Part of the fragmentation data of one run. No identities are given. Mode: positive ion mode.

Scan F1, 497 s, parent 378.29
70.51: 506, 112.03: 10000, 112.14: 499, 112.17: 491, 112.53: 665, 113.03: 854, 114.02: 491, 121.03: 952,
123.03: 514, 131.00: 1996, 149.01: 544, 156.14: 597, 217.15: 491, 223.05: 3657, 241.06: 491, 245.16: 5767,
245.66: 1421, 246.17: 1013, 266.65: 499, 267.27: 1005, 294.91: 620, 323.23: 1693, 324.23: 771, 341.24: 1837,
341.29: 673, 341.32: 839, 359.25: 1814, 376.33: 597

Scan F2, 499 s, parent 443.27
116.93: 1700, 131.00: 2510, 137.02: 2469, 153.05: 1781, 177.00: 2227, 184.08: 2064, 268.03: 2064, 280.89: 1821,
282.91: 2146, 283.05: 2267, 309.18: 2671, 314.60: 2793, 319.19: 2551, 323.23: 5830, 324.24: 2227, 329.06: 1700,
337.21: 2146, 341.24: 8906, 342.25: 4170, 344.85: 1821, 359.25: 10000, 360.26: 3726, 364.25: 1700, 365.27: 1741,
366.88: 2712, 399.06: 2510, 402.29: 1741, 441.32: 1821

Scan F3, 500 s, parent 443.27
109.07: 3411, 137.02: 2720, 158.54: 2489, 228.09: 2074, 276.90: 2396, 279.87: 2581, 300.04: 1981, 323.23: 9907,
324.23: 4194, 340.22: 2766, 341.24: 10000, 342.24: 8018, 345.24: 2120, 352.87: 2166, 355.23: 2166, 359.09: 2996,
359.25: 9170, 360.25: 3733, 361.25: 2350, 363.25: 2673, 374.13: 2581, 377.10: 2120, 377.25: 2350, 382.32: 2766,
395.20: 3271, 425.27: 2305, 443.24: 2673, 443.34: 2581

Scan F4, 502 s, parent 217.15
95.09: 1830, 100.99: 1555, 112.99: 2042, 131.00: 10000, 131.06: 549, 149.01: 5913, 149.06: 1799, 150.01: 671,
152.11: 1951, 152.95: 2347, 167.03: 1494, 178.43: 183, 185.03: 762, 190.04: 1250, 217.10: 3140

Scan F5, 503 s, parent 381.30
109.10: 3667, 112.03: 6040, 112.99: 2333, 113.03: 3208, 131.00: 10000, 132.01: 3459, 133.00: 2666, 134.99: 2250,
137.01: 2250, 149.01: 2666, 153.01: 2250, 181.00: 2250, 210.06: 2500, 223.04: 2250, 223.06: 3000, 224.05: 4917,
227.05: 3250, 241.06: 2167, 323.23: 2333, 324.23: 3208, 325.23: 2208, 341.23: 4375, 342.25: 8623, 343.24: 2375,
359.25: 2959, 360.25: 4458, 362.85: 2417, 381.30: 6333

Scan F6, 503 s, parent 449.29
104.10: 1293, 137.06: 1853, 165.06: 2371, 245.13: 2544, 254.14: 1982, 263.12: 2500, 279.24: 1853, 311.13: 1768,
323.24: 1897, 327.22: 2156, 329.25: 2715, 342.25: 2328, 343.23: 2284, 345.24: 1897, 349.23: 2241, 366.83: 1552,
369.43: 1293, 378.80: 2974, 379.23: 1810, 381.30: 10000, 382.31: 2803, 383.30: 1982, 386.90: 2026, 397.35: 2888,
421.22: 1638, 447.28: 1982, 449.27: 1594, 449.37: 1768

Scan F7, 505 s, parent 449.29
90.98: 1851, 109.10: 1624, 123.04: 1624, 137.02: 2111, 150.07: 1526, 161.10: 1299, 201.13: 1234, 245.13: 1948,
254.10: 1591, 311.06: 1428, 316.23: 1915, 319.19: 2532, 327.21: 1299, 328.23: 1818, 329.25: 1915, 341.24: 1461,
343.25: 2371, 345.24: 1655, 346.25: 2727, 360.26: 1396, 364.23: 1980, 381.30: 10000, 381.37: 1364, 391.17: 1655,
403.26: 1884, 443.24: 1655, 447.29: 2046, 447.32: 1915

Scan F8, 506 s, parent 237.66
95.09: 832, 95.83: 545, 98.98: 832, 100.99: 454, 109.10: 999, 111.11: 802, 112.99: 2133, 119.00: 257,
125.10: 771, 125.97: 711, 131.00: 10000, 132.00: 771, 134.94: 393, 135.10: 620, 141.28: 348, 149.01: 2057,
157.47: 227, 164.99: 666, 174.06: 681, 219.09: 802, 233.05: 756, 236.15: 756

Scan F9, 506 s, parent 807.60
90.98: 718, 146.98: 1869, 184.07: 1630, 209.05: 718, 240.93: 956, 291.13: 703, 330.93: 807, 339.21: 718,
381.30: 10000, 382.30: 1793, 383.30: 837, 398.90: 777, 398.94: 762, 403.28: 1061, 444.27: 807, 447.27: 822,
465.29: 822, 466.24: 748, 506.37: 986, 549.74: 1106, 625.52: 718, 625.99: 732, 630.49: 718, 680.69: 732,
687.56: 1031, 709.80: 882, 749.51: 1644, 750.51: 1360

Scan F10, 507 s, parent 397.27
112.03: 3289, 123.11: 2117, 129.98: 2162, 131.00: 10000, 134.99: 2433, 149.01: 2612, 151.01: 2117, 158.02: 2162,
181.13: 2793, 194.93: 1892, 209.07: 2028, 223.01: 3018, 223.05: 2072, 224.05: 2837, 240.07: 2478, 245.67: 2297,
249.19: 2659, 265.28: 2612, 272.90: 3242, 295.19: 2252, 309.20: 1982, 310.21: 2162, 323.22: 2659, 325.24: 1892,
341.24: 3333, 356.25: 2388, 359.25: 2793, 397.46: 2072

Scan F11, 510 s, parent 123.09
91.04: 4509, 103.05: 4263, 106.07: 9507, 107.08: 4180, 120.08: 10000, 121.09: 4263

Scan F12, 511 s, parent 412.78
95.09: 3682, 123.04: 3804, 125.02: 3313, 162.94: 2271, 243.64: 4050, 272.64: 3804, 281.67: 3066, 300.90: 2576,
301.90: 2208, 317.18: 2086, 318.88: 2883, 319.20: 9878, 320.20: 5151, 322.86: 4663, 324.24: 2822, 334.52: 4724,
337.21: 10000, 338.20: 2822, 339.23: 4233, 340.23: 2025, 341.24: 3252, 342.24: 2761, 343.12: 2147, 345.22: 2883,
356.22: 3066, 368.87: 2822, 371.28: 2332, 396.86: 2822

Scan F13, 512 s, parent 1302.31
377.91: 1635, 378.68: 776, 379.15: 803, 381.00: 388, 381.30: 10000, 382.30: 1385, 383.31: 1689, 384.25: 471,
384.53: 609, 385.22: 831, 385.85: 748, 389.99: 332, 705.99: 416, 851.67: 997, 943.98: 997, 944.05: 886,
945.01: 1578, 1051.32: 1495, 1054.68: 831, 1086.31: 416, 1128.09: 1523, 1166.75: 1136, 1168.96: 776, 1172.16: 388,
1175.62: 1635, 1188.51: 1053, 1218.89: 1053, 1223.77: 1163

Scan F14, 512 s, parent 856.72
104.11: 2786, 184.07: 10000, 185.07: 2986, 226.95: 2438, 362.92: 2090, 378.92: 3284, 381.29: 2588, 382.92: 2488,
388.85: 2786, 437.22: 2388, 500.16: 2438, 502.35: 1990, 513.25: 2040, 574.81: 3184, 578.31: 2388, 601.51: 2289,
626.77: 2737, 633.78: 2339, 658.75: 2588, 718.43: 2786, 721.74: 1990, 728.23: 3035, 745.19: 2637, 749.70: 3682,
750.76: 3782, 757.07: 2090, 758.20: 2637, 854.53: 2239

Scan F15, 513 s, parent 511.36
106.96: 1135, 128.95: 2340, 184.08: 1312, 192.11: 1560, 198.99: 1454, 200.99: 1844, 220.94: 1135, 240.16: 1702,
253.07: 1595, 308.90: 2375, 332.19: 1525, 340.62: 1702, 349.23: 1383, 355.89: 1348, 382.83: 1560, 391.20: 2021,
394.83: 1312, 403.28: 1631, 409.22: 1737, 413.33: 1666, 464.21: 780, 470.10: 922, 483.23: 1277, 494.78: 1028,
506.36: 1312, 511.36: 10000, 511.43: 1312, 511.58: 1099

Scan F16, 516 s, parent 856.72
184.07: 10000, 185.08: 1037, 193.07: 1404, 269.24: 1102, 294.96: 1382, 352.90: 929, 437.20: 1058, 499.36: 907,
500.41: 1166, 515.88: 950, 523.59: 1382, 523.63: 1210, 531.45: 1037, 559.34: 864, 599.51: 1166, 603.84: 950,
622.32: 1361, 642.72: 1015, 686.72: 886, 697.32: 1210, 703.71: 1231, 716.69: 1015, 731.21: 1058, 773.12: 994,
854.72: 1231, 856.62: 950, 856.71: 1469, 856.77: 1058

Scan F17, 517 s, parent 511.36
153.06: 2073, 211.09: 1746, 236.93: 1382, 240.92: 1854, 241.04: 1164, 266.91: 1055, 283.20: 1637, 292.91: 1600,
310.91: 1709, 312.90: 1345, 329.16: 1891, 344.86: 2874, 360.84: 1455, 370.09: 1891, 372.97: 2291, 374.93: 1637,
377.81: 1237, 378.44: 1709, 394.86: 1455, 413.27: 1637, 417.81: 2400, 423.24: 1527, 431.06: 1418, 463.83: 1600,
464.83: 1273, 509.33: 1309, 509.38: 2255, 511.37: 10000

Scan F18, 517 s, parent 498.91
90.98: 1899, 116.06: 2559, 125.02: 1550, 140.07: 1356, 158.97: 4224, 215.10: 2751, 225.94: 2015, 226.95: 10000,
227.75: 1473, 267.26: 1744, 270.98: 1938, 271.66: 1628, 294.94: 1434, 321.66: 1783, 324.88: 1550, 341.25: 1666,
360.90: 1666, 362.92: 2131, 397.27: 2598, 405.24: 1434, 406.84: 2015, 420.22: 1744, 439.86: 2054, 478.28: 1550,
496.34: 2054, 496.83: 1744, 497.25: 2015, 499.25: 1589

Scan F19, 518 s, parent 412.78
140.96: 3572, 210.91: 2661, 253.10: 4741, 267.11: 3572, 274.91: 2922, 280.66: 4155, 282.86: 2986, 298.92: 3247,
308.87: 3052, 319.19: 4805, 319.32: 2727, 320.18: 3442, 320.87: 2727, 329.25: 3376, 337.21: 3247, 338.24: 2922,
339.22: 4351, 341.25: 3181, 343.25: 2986, 349.17: 2793, 353.20: 2727, 358.24: 2856, 371.77: 3052, 394.88: 2922,
410.48: 10000, 410.55: 2986, 411.09: 2793, 412.48: 3767

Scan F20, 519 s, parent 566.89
135.00: 10000, 137.04: 3225, 151.07: 4839, 158.96: 10000, 208.14: 2688, 221.11: 3225, 226.95: 8496, 227.95: 3655,
268.21: 3547, 287.20: 3872, 288.93: 6128, 295.14: 5591, 329.09: 5161, 358.30: 6343, 368.88: 3118, 391.86: 3225,
402.84: 3333, 415.29: 4517, 422.86: 4194, 438.85: 6128, 457.48: 5698, 464.36: 4624, 480.82: 3655, 494.83: 3979,
500.57: 4409, 526.22: 2903, 563.45: 3547, 565.25: 4302

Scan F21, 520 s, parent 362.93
90.98: 6099, 158.97: 10000, 159.99: 4026, 226.95: 6792, 231.08: 3145, 232.05: 3208, 261.14: 2957, 262.23: 3459,
269.27: 3396, 276.04: 1510, 278.90: 2515, 283.50: 881, 294.94: 2766, 300.90: 3774, 300.98: 1383, 342.32: 2201,
342.89: 2139, 361.23: 1698, 363.24: 3835, 363.28: 5156

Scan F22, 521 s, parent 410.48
124.12: 1273, 135.63: 1132, 148.95: 1192, 157.11: 889, 163.02: 909, 179.10: 990, 182.15: 990, 207.15: 930,
209.07: 1010, 214.12: 1030, 215.11: 1030, 224.10: 1030, 239.24: 1050, 242.28: 1232, 276.89: 1091, 277.14: 889,
303.24: 848, 319.20: 828, 337.17: 1293, 340.23: 1637, 342.24: 1232, 343.22: 869, 345.23: 2242, 371.16: 889,
371.21: 889, 388.28: 1091, 410.21: 970, 410.47: 10000

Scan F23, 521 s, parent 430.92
75.57: 1096, 123.04: 2720, 131.09: 2852, 158.97: 5967, 159.97: 1930, 226.95: 10000, 227.96: 1798, 239.00: 1009,
253.13: 1974, 258.91: 1754, 278.90: 2808, 284.90: 921, 311.30: 1228, 319.13: 1622, 319.19: 1492, 322.11: 965,
322.87: 2236, 331.21: 1886, 332.88: 1754, 364.84: 1974, 368.87: 1360, 382.07: 1096, 383.15: 1184, 392.35: 1798,
413.08: 2720, 429.20: 1448, 429.32: 2106, 431.28: 1710

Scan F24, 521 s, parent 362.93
119.10: 3176, 140.97: 2771, 158.96: 9932, 203.00: 2837, 226.95: 4258, 228.90: 2771, 230.07: 2974, 232.05: 2974,
235.06: 2162, 239.39: 3176, 249.16: 5542, 276.17: 2568, 278.91: 3918, 279.93: 2568, 295.15: 2568, 297.08: 3311,
300.89: 4324, 300.92: 2837, 301.89: 3582, 314.94: 3108, 321.21: 2500, 330.38: 3716, 338.18: 2974, 361.23: 4526,
361.30: 2703, 363.17: 3853, 363.20: 2433, 363.24: 10000

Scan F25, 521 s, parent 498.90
149.09: 3401, 158.97: 10000, 181.08: 2654, 194.00: 4150, 225.10: 2585, 226.95: 5850, 226.98: 5034, 227.97: 2177,
238.94: 3469, 266.89: 3743, 281.64: 4966, 319.19: 2245, 322.86: 3198, 338.84: 3062, 340.87: 3809, 341.23: 2109,
342.85: 4626, 367.20: 3674, 388.84: 2788, 390.86: 2380, 401.20: 2313, 402.18: 3538, 434.80: 2585, 465.82: 3469,
496.32: 3945, 496.82: 3401, 497.35: 2856, 497.40: 1769

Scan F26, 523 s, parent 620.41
226.96: 3853, 237.02: 2705, 249.15: 4180, 262.93: 7949, 263.12: 3362, 322.25: 3442, 405.32: 3606, 408.31: 5083,
410.46: 3032, 418.89: 3279, 480.82: 4509, 494.87: 4590, 507.80: 3936, 513.78: 3689, 545.24: 3279, 547.39: 3525,
552.32: 4343, 554.79: 3936, 573.49: 4509, 576.44: 3279, 576.97: 3362, 602.79: 3442, 617.47: 2788, 618.44: 2952,
618.49: 3853, 620.10: 2952, 620.27: 2952, 620.42: 10000

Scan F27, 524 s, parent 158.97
74.41: 517, 118.07: 2500, 131.06: 2932, 134.09: 3965, 145.08: 10000

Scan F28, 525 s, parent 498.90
116.05: 1892, 123.54: 2046, 158.96: 4556, 226.95: 10000, 229.41: 734, 259.24: 2085, 278.92: 1467, 294.94: 1583,
313.10: 1158, 322.88: 2162, 334.90: 1467, 337.17: 1158, 383.17: 1776, 387.17: 888, 390.86: 1892, 391.12: 734,
391.99: 1004, 408.45: 811, 410.00: 695, 416.80: 656, 428.24: 1235, 431.17: 927, 435.37: 1544, 457.28: 1892,
459.19: 1428, 459.32: 1853, 496.30: 1737, 499.25: 3899

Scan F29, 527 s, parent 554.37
158.97: 2239, 166.60: 2488, 226.95: 3433, 263.14: 2737, 263.92: 2935, 270.98: 1791, 313.18: 2935, 314.28: 2488,
332.94: 1642, 336.92: 2189, 340.19: 1841, 352.90: 4875, 395.16: 2289, 409.94: 2339, 418.19: 2837, 418.90: 2189,
429.87: 2588, 481.81: 2339, 488.81: 2289, 507.19: 2339, 515.80: 2189, 528.64: 2588, 534.35: 2189, 535.85: 2438,
551.64: 2637, 552.36: 1891, 552.49: 1741, 554.38: 10000

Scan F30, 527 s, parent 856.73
184.07: 10000, 185.08: 1716, 208.00: 2018, 220.03: 1777, 226.95: 1747, 294.94: 1747, 482.25: 1416, 498.93: 1235,
507.80: 1295, 518.49: 1385, 521.35: 1868, 532.27: 1476, 552.35: 1295, 576.52: 1355, 583.30: 1416, 599.48: 1445,
604.11: 1385, 655.57: 1476, 672.79: 1205, 680.27: 1416, 694.81: 1656, 716.64: 1416, 735.23: 1597, 744.77: 1326,
793.60: 1235, 794.60: 1235, 854.73: 1687, 856.72: 1265

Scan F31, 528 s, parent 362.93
111.12: 6841, 158.97: 9823, 162.05: 2456, 168.00: 8945, 199.03: 7543, 220.14: 10000, 226.95: 9299, 227.95: 6668,
230.06: 8945, 231.07: 8244, 232.06: 9646, 240.06: 5963, 243.18: 5088, 251.25: 9646, 257.07: 5613, 295.98: 1053,
320.90: 7018, 359.25: 7195, 359.81: 4210, 360.54: 2631, 361.16: 2280, 363.21: 8598

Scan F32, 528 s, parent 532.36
147.01: 1694, 177.05: 1594, 181.08: 1229, 183.06: 1594, 226.95: 1262, 232.93: 1827, 233.07: 698, 260.94: 1661,
262.91: 1428, 283.91: 2059, 308.90: 1362, 326.90: 1628, 330.89: 1229, 335.09: 797, 362.88: 1229, 368.89: 1130,
418.26: 1362, 419.90: 930, 422.24: 1163, 463.20: 1893, 468.80: 2292, 485.35: 1794, 485.39: 1362, 512.45: 1528,
529.40: 1096, 530.41: 1295, 532.36: 10000, 532.53: 797

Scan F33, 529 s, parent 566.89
135.12: 2551, 158.97: 6069, 209.08: 2551, 224.98: 2397, 225.96: 2194, 226.95: 10000, 227.96: 2654, 228.96: 3164,
229.05: 3164, 278.89: 2194, 284.19: 2092, 295.19: 2041, 300.91: 2296, 323.87: 2041, 354.20: 2551, 373.34: 3315,
390.86: 2959, 420.82: 2296, 424.54: 2142, 449.79: 2551, 460.85: 2449, 478.34: 2245, 523.32: 2654, 532.36: 2654,
532.87: 2397, 533.88: 2959, 565.38: 2397, 567.25: 2194

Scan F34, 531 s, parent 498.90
74.75: 316, 140.97: 3157, 154.41: 1158, 158.96: 10000, 161.09: 2368, 172.12: 2316, 179.11: 2683, 226.95: 7998,
235.13: 1000, 237.10: 2263, 250.94: 3000, 267.13: 2578, 300.88: 2421, 322.89: 2158, 329.24: 2527, 344.87: 2263,
374.92: 1895, 393.32: 1685, 400.18: 1842, 415.95: 2106, 481.22: 2053, 496.26: 2211, 496.58: 2632, 497.26: 2527,
497.39: 2527

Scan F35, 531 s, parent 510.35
226.95: 1913, 286.28: 1740, 294.22: 2522, 297.22: 1434, 302.85: 1261, 304.90: 1565, 306.94: 1522, 313.26: 3958,
313.77: 2827, 329.24: 2043, 380.27: 2347, 380.78: 3652, 382.85: 1740, 393.22: 1522, 397.24: 2869, 440.05: 3479,
444.22: 1609, 447.78: 1130, 449.80: 1392, 464.20: 1913, 468.82: 1174, 470.34: 1913, 491.25: 1826, 493.22: 1913,
508.45: 1434, 510.22: 2391, 510.35: 10000, 510.55: 1478

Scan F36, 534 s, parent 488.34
129.99: 4600, 140.97: 6899, 150.98: 5601, 159.97: 3301, 200.95: 5298, 218.92: 4500, 226.96: 5000, 287.20: 4099,
305.11: 5601, 307.68: 3201, 308.92: 5498, 323.22: 3701, 336.94: 4800, 341.58: 6001, 353.09: 5098, 361.28: 4900,
375.31: 3101, 380.87: 8198, 398.89: 3799, 421.23: 4299, 434.94: 3501, 439.82: 3799, 443.99: 3101, 450.78: 6001,
455.34: 3401, 472.23: 3301, 486.38: 3301, 488.34: 10000

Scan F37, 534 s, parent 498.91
90.99: 1506, 100.06: 251, 158.97: 10000, 173.08: 1088, 177.18: 2551, 223.05: 2175, 226.95: 9331, 229.58: 1925,
250.92: 2008, 300.90: 2385, 309.17: 1758, 318.91: 1715, 320.91: 2637, 322.87: 4478, 324.86: 1841, 340.88: 1381,
353.44: 627, 354.42: 795, 362.86: 2051, 407.26: 1046, 429.30: 1465, 465.26: 1632, 466.33: 2595

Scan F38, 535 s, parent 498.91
158.97: 10000, 226.95: 3938, 295.96: 585, 300.89: 1384, 322.86: 707, 322.88: 923, 323.86: 677, 324.99: 431,
341.18: 954, 352.10: 1415, 353.18: 1384, 375.92: 1323, 444.19: 554, 453.25: 1354, 461.31: 1354, 496.37: 707,
496.57: 1169, 499.28: 1538

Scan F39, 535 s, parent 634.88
146.99: 1566, 158.97: 1538, 168.06: 1181, 204.08: 1566, 226.95: 10000, 228.93: 1731, 230.92: 1428, 257.17: 1731,
278.11: 1154, 279.17: 1483, 304.92: 1841, 314.89: 1703, 347.14: 1154, 361.47: 1154, 362.92: 1401, 369.17: 1263,
378.88: 1208, 389.19: 1841, 412.83: 1456, 436.88: 1154, 446.84: 1263, 504.78: 1154, 506.36: 1208, 558.82: 1868,
566.47: 1154, 632.55: 1346, 633.36: 1538, 635.16: 1456

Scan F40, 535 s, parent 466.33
135.00: 2918, 173.08: 5000, 208.95: 4479, 220.94: 5521, 235.13: 4271, 249.17: 6667, 262.92: 6251, 265.10: 4584,
321.22: 5521, 329.24: 10000, 330.90: 5314, 352.89: 4376, 353.94: 5106, 356.89: 3333, 360.95: 5000, 362.84: 4898,
373.19: 4168, 377.23: 2814, 395.31: 5835, 398.13: 5729, 398.25: 4584, 421.30: 4168, 436.22: 2604, 460.26: 2814,
462.23: 3229, 463.31: 4376, 464.35: 4063, 466.32: 6251

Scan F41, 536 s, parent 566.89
97.11: 3716, 107.97: 1803, 125.05: 2131, 158.96: 7324, 226.95: 10000, 228.95: 2622, 229.08: 2350, 252.23: 3115,
255.10: 2076, 276.14: 3115, 277.18: 2131, 300.90: 2076, 311.19: 2295, 313.20: 3169, 322.86: 1858, 337.21: 3552,
342.89: 2515, 351.27: 2515, 381.30: 2021, 382.20: 2350, 386.23: 3333, 390.89: 2240, 434.92: 2458, 497.82: 2732,
504.87: 1968, 506.35: 1858, 506.78: 3059, 511.57: 2952

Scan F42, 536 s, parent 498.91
54.92: 267, 78.75: 978, 104.10: 1600, 158.96: 10000, 189.02: 2000, 226.95: 2400, 227.45: 845, 298.92: 2134,
300.89: 2578, 305.00: 1245, 317.71: 2134, 320.19: 1956, 325.14: 2489, 341.24: 1956, 359.18: 1644, 360.45: 622,
362.85: 1644, 390.86: 1289, 391.86: 1912, 412.82: 1022, 427.37: 1823, 479.19: 2045, 497.29: 489

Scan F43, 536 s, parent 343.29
140.96: 1797, 154.37: 469, 184.07: 10000, 241.24: 3047, 255.12: 3125, 264.27: 3438, 269.14: 1016, 277.14: 2266,
277.17: 2422, 300.17: 3828, 300.28: 1641, 341.18: 4766, 341.26: 3828, 343.26: 3047

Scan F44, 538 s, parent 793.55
137.13: 1572, 146.98: 2441, 158.97: 1840, 184.08: 6587, 185.08: 2944, 208.01: 1605, 264.94: 1740, 289.93: 1672,
329.24: 2007, 426.93: 1973, 450.88: 1639, 454.89: 1605, 542.51: 1840, 542.68: 1639, 548.87: 1907, 605.55: 3713,
606.57: 1907, 608.56: 1907, 616.75: 1672, 651.54: 1639, 666.49: 3245, 667.51: 1672, 698.46: 1705, 725.56: 10000,
726.57: 3945, 728.52: 1873, 730.96: 1639, 791.41: 1639

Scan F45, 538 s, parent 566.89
146.98: 2971, 158.96: 2722, 160.18: 1188, 226.95: 10000, 260.14: 2228, 260.93: 2178, 282.32: 1782, 295.92: 2327,
300.89: 1436, 325.12: 2426, 337.20: 1832, 365.15: 1387, 390.84: 2178, 391.90: 1633, 399.40: 693, 409.35: 1931,
412.84: 1732, 416.32: 1534, 430.88: 2278, 493.25: 891, 563.45: 1881, 564.39: 1287, 565.15: 2426, 567.25: 1732

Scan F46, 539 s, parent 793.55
184.08: 10000, 185.08: 1737, 228.05: 1776, 352.29: 1776, 374.01: 2046, 387.01: 1969, 458.92: 2008, 523.52: 1737,
542.47: 1853, 544.79: 1776, 606.57: 2703, 608.26: 2278, 638.81: 2817, 655.44: 1737, 661.45: 1737, 663.29: 2471,
666.54: 2046, 667.50: 3049, 725.56: 6948, 726.56: 2124, 727.56: 2433, 728.56: 2085, 733.53: 2625, 735.53: 2278,
737.53: 1930, 760.82: 1737, 793.44: 1776, 793.57: 1815

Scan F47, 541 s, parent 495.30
116.05: 1158, 135.00: 984, 158.97: 3647, 174.97: 753, 180.98: 792, 209.07: 1120, 226.95: 1062, 235.12: 927,
253.14: 1042, 280.91: 1139, 284.91: 656, 288.92: 1390, 310.91: 927, 312.89: 753, 333.87: 965, 338.86: 888,
342.84: 1004, 359.18: 850, 359.21: 714, 402.85: 1023, 422.82: 1120, 480.83: 695, 493.30: 656, 493.35: 1216,
495.31: 10000, 495.40: 714, 495.56: 618, 495.59: 1042

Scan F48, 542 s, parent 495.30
51.99: 1401, 123.04: 1942, 125.05: 2166, 135.06: 1465, 141.06: 1815, 158.97: 4236, 163.08: 1083, 184.97: 1720,
220.94: 2007, 223.40: 1433, 226.95: 3120, 239.06: 860, 242.93: 2007, 255.02: 1910, 264.26: 1338, 267.16: 1370,
271.91: 2007, 271.94: 1306, 278.87: 1752, 285.03: 1179, 288.92: 1210, 317.12: 1560, 321.88: 1688, 342.86: 2102,
348.18: 1528, 358.14: 1528, 495.21: 1752, 495.30: 10000

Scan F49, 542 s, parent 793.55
146.98: 1932, 180.11: 2227, 184.08: 10000, 226.95: 2101, 236.17: 2522, 258.91: 2017, 295.95: 2437, 400.24: 3025,
409.33: 4580, 410.34: 3320, 430.20: 2311, 437.20: 1975, 444.20: 3025, 447.90: 2142, 452.20: 2059, 454.84: 1975,
565.31: 1932, 587.81: 2563, 589.79: 2227, 606.56: 3362, 651.34: 2395, 666.49: 3110, 667.48: 2815, 725.56: 8530,
726.56: 7480, 727.56: 2269, 791.55: 1975, 793.50: 2437

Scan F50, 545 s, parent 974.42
235.16: 3071, 249.15: 2786, 350.17: 2644, 350.24: 4785, 357.14: 5645, 381.30: 2786, 450.55: 3000, 499.92: 3428,
512.86: 2786, 522.59: 2715, 643.30: 10000, 644.32: 3428, 646.34: 2786, 702.84: 3428, 766.61: 3428, 783.60: 2786,
837.66: 2856, 839.83: 3501, 845.78: 2715, 859.72: 3142, 890.15: 4143, 902.43: 2930, 905.33: 3215, 910.80: 2856,
926.71: 3286, 935.46: 4644, 948.67: 3215, 972.63: 2930

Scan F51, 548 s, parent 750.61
146.98: 727, 164.01: 822, 177.13: 837, 184.08: 2053, 187.03: 774, 226.95: 1232, 301.13: 711, 307.30: 1042,
341.31: 837, 342.30: 1106, 360.33: 711, 413.27: 10000, 414.28: 2085, 414.38: 774, 415.27: 774, 417.18: 743,
417.41: 790, 502.88: 727, 507.86: 853, 522.58: 711, 522.85: 774, 593.82: 711, 606.54: 711, 618.78: 869,
643.31: 932, 709.38: 980, 709.51: 995, 750.56: 822

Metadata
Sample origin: Homo sapiens
Mass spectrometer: maXis
Study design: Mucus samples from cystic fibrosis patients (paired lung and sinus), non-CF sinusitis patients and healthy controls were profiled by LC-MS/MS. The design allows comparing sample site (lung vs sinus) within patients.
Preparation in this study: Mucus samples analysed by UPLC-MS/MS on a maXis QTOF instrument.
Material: sinus mucus
Project: CF sinusitis samples
Accession: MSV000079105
